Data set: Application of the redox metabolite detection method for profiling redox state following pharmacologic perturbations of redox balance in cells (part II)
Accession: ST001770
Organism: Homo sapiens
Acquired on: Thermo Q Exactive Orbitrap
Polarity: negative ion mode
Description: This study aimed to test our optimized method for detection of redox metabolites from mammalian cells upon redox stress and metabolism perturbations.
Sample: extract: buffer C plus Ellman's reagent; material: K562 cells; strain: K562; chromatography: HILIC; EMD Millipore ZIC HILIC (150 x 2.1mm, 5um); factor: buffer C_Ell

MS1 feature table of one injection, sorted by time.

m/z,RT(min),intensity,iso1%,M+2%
149.046,6.78,1.2e5,-,-
116.929,6.78,1.1e5,-,-
154.088,6.78,7.5e4,-,-
112.012,6.78,5.7e4,-,-
130.087,6.81,1.0e6,-,-
112.988,6.81,3.8e5,-,-
353.037,6.81,2.4e5,11,-
334.991,6.81,1.3e5,-,-
112.052,6.81,1.1e5,-,-
171.067,6.81,8.5e4,-,-
250.145,6.81,8.0e4,-,-
217.108,6.81,5.7e4,-,-
246.062,6.83,2.3e5,15,-
593.960,6.83,1.7e5,32,-
294.180,6.83,5.9e4,-,-
161.009,6.85,8.5e5,7,-
180.034,6.85,5.9e5,-,-
76.970,6.85,1.8e5,-,-
233.078,6.85,1.3e5,-,-
372.061,6.85,1.2e5,27,-
296.476,6.85,8.1e4,-,-
111.009,6.89,7.7e5,-,-
99.009,6.89,7.5e5,-,-
101.024,6.89,4.8e5,-,-
157.026,6.89,3.4e5,-,-
235.122,6.89,2.6e5,-,-
349.053,6.89,2.2e5,14,-
113.036,6.89,1.5e5,-,-
354.051,6.89,9.4e4,-,-
155.001,6.89,8.2e4,-,-
158.046,6.89,6.1e4,-,-
336.328,6.89,6.0e4,-,-
143.046,6.89,6.0e4,-,-
425.106,6.89,5.8e4,-,-
280.069,6.91,1.3e5,24,-
384.062,6.91,6.8e4,-,-
85.030,6.92,6.8e5,-,-
122.086,6.92,6.1e5,-,-
170.997,6.92,2.0e5,-,-
233.155,6.92,1.6e5,21,-
